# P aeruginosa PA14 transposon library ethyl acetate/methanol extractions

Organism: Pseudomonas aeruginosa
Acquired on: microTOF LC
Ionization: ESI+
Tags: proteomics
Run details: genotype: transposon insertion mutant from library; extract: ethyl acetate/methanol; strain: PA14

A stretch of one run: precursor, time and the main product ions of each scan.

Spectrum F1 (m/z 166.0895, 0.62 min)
strong (>30%): 103.055 104.058 120.081
medium (5-30%): 77.038 78.040 79.055 80.052 91.053 93.070 95.047 105.047 121.088
weak (<5%): 102.048

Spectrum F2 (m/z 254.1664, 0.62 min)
strong (>30%): 195.113
medium (5-30%): 98.057 125.073 167.119 168.122 196.114
weak (<5%): 93.077

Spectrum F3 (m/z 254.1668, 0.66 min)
strong (>30%): 195.113
medium (5-30%): 88.073 121.039 122.104 125.073 137.047 154.073 167.117 168.119 169.132 193.095 194.136 196.114 213.044 237.144 238.137
weak (<5%): 150.096 153.078 170.095 239.151

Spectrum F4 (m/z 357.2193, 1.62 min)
strong (>30%): 244.132
medium (5-30%): 70.068 72.083 86.095 97.041 130.053 147.077 148.062 165.136 183.061 188.071 198.123 206.042 208.115 211.151 226.119 227.094 228.113 229.153 245.130 246.132 311.214

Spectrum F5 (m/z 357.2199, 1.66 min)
strong (>30%): 147.075 244.128
medium (5-30%): 70.067 98.061 101.069 102.052 130.050 148.091 168.147 175.120 181.100 226.106 227.105 245.122 278.043 290.009
weak (<5%): 84.041 86.092 129.071 185.166 195.075 267.110

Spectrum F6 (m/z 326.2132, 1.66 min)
strong (>30%): 213.124
medium (5-30%): 70.065 86.098 98.063 110.072 143.081 162.054 167.149 183.147 184.149 214.130 259.128

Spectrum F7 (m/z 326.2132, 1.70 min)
strong (>30%): 213.123
medium (5-30%): 70.066 86.098 116.070 138.026 172.037 196.109 211.141 214.121 247.041 283.061
weak (<5%): 98.061 168.164 195.114

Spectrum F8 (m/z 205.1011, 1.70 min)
strong (>30%): 118.065 130.066 142.067 143.073 144.078 146.060
medium (5-30%): 77.041 91.052 110.072 113.047 115.064 116.063 117.067 119.068 131.077 132.075 140.055 145.094 147.059 159.093 170.057 188.070

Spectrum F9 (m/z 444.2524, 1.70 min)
strong (>30%): 230.114
medium (5-30%): 83.058 84.040 140.070 157.098 184.111 185.097 186.100 188.070 195.110 199.071 202.126 211.141 213.081 215.141 231.138 244.130 245.142 250.147 252.086 267.975 321.096

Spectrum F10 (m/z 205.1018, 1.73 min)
strong (>30%): 117.059 118.068 143.071 144.080 146.060
medium (5-30%): 91.054 110.072 115.053 116.055 119.090 130.064 132.079 133.084 141.053 142.066 145.098 147.064 159.091 160.091 170.059 188.074 189.068

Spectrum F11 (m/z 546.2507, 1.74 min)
strong (>30%): 185.092 235.093 332.145
medium (5-30%): 148.057 157.102 169.100 186.098 187.106 198.078 199.069 204.106 215.140 217.086 230.115 236.104 243.040 298.174 300.126 314.141 324.130 333.151 373.195

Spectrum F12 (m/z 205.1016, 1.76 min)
strong (>30%): 118.064 142.066 143.073 144.077 146.061
medium (5-30%): 91.057 102.046 110.081 115.054 117.057 119.072 120.073 130.065 132.084 147.062 150.033 155.059 159.094 170.037 171.061 188.071 189.077

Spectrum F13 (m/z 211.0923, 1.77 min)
strong (>30%): 168.069 183.089 196.064
medium (5-30%): 70.063 83.061 93.046 108.068 110.074 111.067 141.056 155.072 156.076 166.067 167.060 169.072 181.074 182.081 184.098 193.086 197.070 200.859 207.123

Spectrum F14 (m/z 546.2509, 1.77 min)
strong (>30%): 185.094 235.092 332.144
medium (5-30%): 143.089 148.062 157.098 181.091 187.108 202.119 203.102 209.090 213.103 215.137 230.114 245.082 251.139 284.134 296.126 302.139 312.125 314.138 333.149

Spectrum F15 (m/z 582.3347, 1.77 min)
strong (>30%): 129.102 215.140
medium (5-30%): 130.098 167.085 195.079 209.127 212.093 223.071 224.136 239.147 240.115 241.107 244.137 250.944 254.147 323.179 343.234 344.216 351.167 424.679 466.265 483.236

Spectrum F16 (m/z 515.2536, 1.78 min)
strong (>30%): 302.136
medium (5-30%): 127.083 139.092 147.081 155.082 169.098 186.124 187.122 205.082 210.115 214.120 215.143 223.039 242.157 244.131 284.124 296.109 303.144 324.039 340.184 343.283 465.220

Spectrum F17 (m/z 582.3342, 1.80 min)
strong (>30%): 129.104 215.141 582.326
medium (5-30%): 84.082 165.136 167.083 181.131 195.106 196.083 212.103 216.145 225.120 240.132 279.150 333.152 343.238 351.168 352.174 368.204 465.238 466.250 483.251

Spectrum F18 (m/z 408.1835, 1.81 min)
strong (>30%): 245.116
medium (5-30%): 116.070 120.052 130.101 136.073 148.057 178.025 188.053 203.115 205.073 211.142 212.153 213.122 224.050 235.117 240.079 246.108 263.104 280.163 286.148 305.141 366.186

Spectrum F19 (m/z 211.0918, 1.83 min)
strong (>30%): 168.068 196.063
medium (5-30%): 169.074 182.079 183.091 184.092
weak (<5%): 197.067

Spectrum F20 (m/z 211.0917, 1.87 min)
strong (>30%): 168.071 183.094 196.066
medium (5-30%): 84.047 114.087 122.008 133.062 138.124 167.066 169.074 181.074 182.085 197.073 200.120

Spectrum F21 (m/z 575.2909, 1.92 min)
strong (>30%): 217.130 226.120 331.164 428.216
medium (5-30%): 120.076 154.097 167.117 195.113 198.130 216.094 218.137 234.106 245.130 246.142 247.132 255.076 295.173 314.138 332.156 387.127 410.198 429.220

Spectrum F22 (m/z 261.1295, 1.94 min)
strong (>30%): 107.051 136.079
medium (5-30%): 70.063 79.057 84.076 91.057 98.062 108.047 110.059 112.020 113.071 114.057 119.052 149.067 154.067 155.082 157.134 164.081 165.070 187.091 188.105 244.127

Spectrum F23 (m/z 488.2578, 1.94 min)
strong (>30%): 217.132 229.156 244.132 245.129 341.183
medium (5-30%): 85.049 120.082 129.065 130.050 147.076 181.097 182.049 194.026 208.105 211.130 214.121 243.140 263.073 313.219 342.176 376.144 433.234

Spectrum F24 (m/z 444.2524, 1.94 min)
strong (>30%): 147.077 173.127 244.131
medium (5-30%): 70.066 86.092 110.085 130.050 155.127 159.090 184.111 185.096 196.100 209.007 213.107 218.183 227.103 230.116 231.101 245.135 246.134 270.139 397.136

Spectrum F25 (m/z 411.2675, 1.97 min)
strong (>30%): 213.124
medium (5-30%): 116.072 171.152 214.127
weak (<5%): 70.067 72.081

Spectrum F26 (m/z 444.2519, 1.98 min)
strong (>30%): 244.131
medium (5-30%): 70.063 128.109 133.062 147.077 151.019 155.104 169.124 173.118 182.087 195.084 199.115 211.146 214.107 215.139 227.109 229.127 231.096 245.120 294.072 302.217 322.154

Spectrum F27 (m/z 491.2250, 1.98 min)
strong (>30%): 171.079 229.154 244.132
medium (5-30%): 70.062 98.058 120.082 147.076 154.057 182.046 183.053 183.147 215.136 217.139 219.073 230.155 245.131 263.065 341.178 342.182 377.171 384.685 435.213

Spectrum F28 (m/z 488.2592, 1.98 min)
strong (>30%): 182.049 217.136 229.156 244.133 341.180
medium (5-30%): 84.046 102.054 120.085 126.054 147.079 171.068 181.065 209.103 215.146 218.135 227.101 245.131 258.106 320.126 342.187 440.147 482.214

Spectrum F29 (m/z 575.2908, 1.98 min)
strong (>30%): 217.133 226.117 331.165 428.214
medium (5-30%): 120.082 167.108 173.118 187.101 196.118 198.129 200.110 216.107 227.123 244.132 245.125 246.135 289.142 314.144 323.163 363.143 420.160 429.218

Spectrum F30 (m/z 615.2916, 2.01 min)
strong (>30%): 247.113
medium (5-30%): 129.103 150.060 209.096 222.124 240.135 248.112 249.110 286.142 351.168 358.145 369.174
weak (<5%): 70.066 376.158

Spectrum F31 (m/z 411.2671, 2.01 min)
strong (>30%): 213.124
medium (5-30%): 70.065 116.069 171.150 214.122

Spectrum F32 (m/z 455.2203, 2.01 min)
strong (>30%): 215.140
medium (5-30%): 84.047 165.070 169.139 185.076 189.121 195.077 196.074 208.115 212.106 213.090 216.145 226.135 227.104 229.104 241.084 245.132 246.201 255.091 262.123 287.129 337.181

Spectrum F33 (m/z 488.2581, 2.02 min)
strong (>30%): 217.135 244.131 341.182
medium (5-30%): 70.068 120.087 130.043 147.078 179.115 195.120 215.147 218.119 219.116 226.125 228.162 229.153 245.060 245.131 247.136 259.127 342.197 365.150 371.093

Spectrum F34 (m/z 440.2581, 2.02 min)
strong (>30%): 70.063 196.060 211.141 212.103 213.098 229.155 230.117 327.166
medium (5-30%): 86.097 119.083 136.075 167.085 171.076 181.100 183.150 184.112 195.078 240.128 261.133 310.141 326.208 343.196

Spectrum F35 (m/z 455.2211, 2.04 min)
strong (>30%): 215.140
medium (5-30%): 70.064 169.132 195.079 197.123 216.143
weak (<5%): 213.085 241.084 292.137

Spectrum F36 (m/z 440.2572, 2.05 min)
strong (>30%): 212.103 327.175
medium (5-30%): 116.070 125.074 167.085 183.153 184.109 195.080 196.063 200.138 211.141 213.097 220.144 229.156 230.118 244.162 267.131 308.186 309.139 310.140 325.183 326.170

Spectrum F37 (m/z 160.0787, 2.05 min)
strong (>30%): 160.076
medium (5-30%): 117.057 118.067 130.065
weak (<5%): 90.919 92.065 105.046 115.049 116.047 119.083 131.077 134.064 140.041 142.066 145.048 147.066

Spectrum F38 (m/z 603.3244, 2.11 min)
strong (>30%): 244.130
medium (5-30%): 136.077 147.078 169.135 197.129 227.100 233.128 245.130 261.120 360.191 407.191 504.247

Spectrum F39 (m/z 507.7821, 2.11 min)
strong (>30%): 110.072 217.118 266.126 314.172 345.167 363.177 474.209
medium (5-30%): 155.095 181.097 191.081 195.112 199.110 208.105 235.120 246.123 328.175 329.175 346.163 446.215 473.222 476.262 491.242

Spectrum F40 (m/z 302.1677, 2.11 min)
strong (>30%): 136.073 169.135 197.129 227.100 233.130 244.127 261.130
medium (5-30%): 70.064 84.052 86.080 98.061 109.075 110.065 130.050 137.079 138.086 147.071 163.127 167.120 169.050 234.125 236.135

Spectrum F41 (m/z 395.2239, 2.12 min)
strong (>30%): 110.072 217.122 266.126
medium (5-30%): 111.077 155.092 166.061 168.090 183.152 192.104 221.102 231.088 232.126 235.121 248.121 249.099 250.113 267.126 297.163 314.172 321.199 332.202 346.144

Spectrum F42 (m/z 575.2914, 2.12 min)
strong (>30%): 217.132 226.117 245.132 331.163 428.217
medium (5-30%): 70.063 120.083 195.118 201.086 216.140 227.069 230.113 231.111 232.111 243.118 244.129 308.141 332.162 345.957 376.182 429.215 575.298

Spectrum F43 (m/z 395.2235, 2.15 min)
strong (>30%): 110.071 155.091 217.118 249.104 266.122
medium (5-30%): 86.098 116.091 129.100 191.090 194.113 195.156 207.120 209.094 211.142 218.122 221.103 229.150 250.103 322.173 329.177 346.149 363.198

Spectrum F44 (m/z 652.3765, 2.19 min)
strong (>30%): 314.172
medium (5-30%): 181.098 183.145 208.109 209.101 213.120 217.118 244.135 276.168 315.175 321.195 322.178 339.206 340.205 427.250 634.365 635.355
weak (<5%): 126.055 211.146 226.127 233.121 652.371

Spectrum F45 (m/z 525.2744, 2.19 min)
strong (>30%): 244.131
medium (5-30%): 147.076 227.105 245.130
weak (<5%): 226.111

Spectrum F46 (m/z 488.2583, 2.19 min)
strong (>30%): 120.080 147.073 211.135 217.136 244.133 245.125 341.187
medium (5-30%): 101.108 132.101 202.118 209.091 210.069 214.098 220.014 264.144 300.116 312.092 342.185 348.690 356.096 394.119 468.251

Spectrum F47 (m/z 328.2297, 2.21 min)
strong (>30%): 215.140 229.155
medium (5-30%): 70.067 216.139
weak (<5%): 181.098 183.153 230.159 322.183

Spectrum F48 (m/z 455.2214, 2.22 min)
strong (>30%): 70.064 84.047 181.100 183.113 209.091 229.121 338.132
medium (5-30%): 102.055 111.098 139.092 182.099 184.097 198.096 199.105 210.089 211.142 212.143 215.770 227.106 230.095 244.145 245.130

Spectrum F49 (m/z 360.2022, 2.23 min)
strong (>30%): 229.156
medium (5-30%): 70.065 84.082 113.082 124.044 124.115 132.086 153.062 154.050 181.101 183.095 201.111 203.092 211.077 211.142 215.143 217.126 230.148 249.115 252.141 264.149 348.130

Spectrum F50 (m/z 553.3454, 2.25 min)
strong (>30%): 244.132
medium (5-30%): 147.078 183.150 211.146 227.105 245.133
weak (<5%): 310.215

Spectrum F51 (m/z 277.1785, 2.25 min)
strong (>30%): 70.067 84.045 86.098 130.052 147.076 169.135 183.150 211.146
medium (5-30%): 98.061 137.067 153.137 165.141 184.149 194.121 197.130 199.108 212.153 227.106 228.112 244.129 246.141 264.208

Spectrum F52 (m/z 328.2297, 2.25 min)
strong (>30%): 215.139
medium (5-30%): 70.067 72.072 86.095 94.063 116.073 146.058 169.134 173.043 183.152 184.149 192.065 207.086 208.103 216.141 229.159 239.132 280.184 308.141
weak (<5%): 133.077 171.086 181.091

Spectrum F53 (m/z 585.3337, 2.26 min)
strong (>30%): 211.140 226.119 355.164 472.240
medium (5-30%): 70.066 101.069 183.148 213.087 217.131 229.118 230.114 258.111 321.192 339.203 356.173 357.183 358.180 375.192 455.220 468.244 469.240 473.235

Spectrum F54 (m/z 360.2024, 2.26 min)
strong (>30%): 229.156
medium (5-30%): 70.064 86.098 104.056 112.114 137.107 139.092 155.123 181.143 184.123 199.120 201.109 217.159 221.121 225.120 231.150 240.148 247.110 267.173 328.148 333.120 343.189

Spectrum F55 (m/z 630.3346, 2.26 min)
strong (>30%): 244.129
medium (5-30%): 111.091 129.102 147.079 226.114 240.137 245.132 246.133 309.186 314.183 369.194 391.203 407.261 415.221
weak (<5%): 115.090 120.080 121.088 190.069 213.121 302.153 337.201 359.214

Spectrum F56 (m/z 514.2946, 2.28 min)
strong (>30%): 155.082 169.134 197.131 284.122 415.220
medium (5-30%): 70.068 127.085 132.100 159.076 187.073 229.157 243.137 256.129 261.147 285.130 302.138 328.160 355.198 369.219 401.199 416.220 514.293

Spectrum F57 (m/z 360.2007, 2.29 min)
strong (>30%): 229.155
medium (5-30%): 70.065 104.052 181.099 183.147 230.158 247.114 263.137

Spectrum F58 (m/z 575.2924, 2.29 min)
strong (>30%): 120.081 217.133 245.131 331.163 428.213 429.219
medium (5-30%): 115.088 121.088 126.054 176.069 195.111 198.125 203.079 216.108 218.138 226.116 234.112 246.133 314.135 332.172 341.186 575.286

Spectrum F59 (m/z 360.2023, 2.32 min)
strong (>30%): 229.156
medium (5-30%): 70.067 104.053 230.158
weak (<5%): 201.106

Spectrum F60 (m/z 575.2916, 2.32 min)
strong (>30%): 120.081 217.133 226.121 245.131 331.161 428.216
medium (5-30%): 70.066 167.113 185.086 189.147 198.126 201.123 216.095 230.115 234.113 246.129 261.133 314.140 323.168 332.163 429.213 575.290

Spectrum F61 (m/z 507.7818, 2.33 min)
strong (>30%): 110.073 155.089 191.080 217.119 223.116 237.117 266.126 314.171 345.171 346.159 473.234
medium (5-30%): 180.106 183.156 208.106 244.160 245.102 302.148 328.175 328.684 363.186 474.203 491.234

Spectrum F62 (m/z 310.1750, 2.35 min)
strong (>30%): 147.113 217.134 244.166
medium (5-30%): 70.064 84.079 104.055 120.083 130.091 218.136 226.157 245.139 247.096 300.177
weak (<5%): 129.112 148.116 182.079 199.120

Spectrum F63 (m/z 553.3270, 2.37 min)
strong (>30%): 211.143 229.156 230.117 244.129
medium (5-30%): 179.115 183.150 212.106 213.107 231.106 245.117 267.131 290.151 308.163 309.144 325.185 326.195 329.177 343.204 344.205 402.195 440.249 553.329
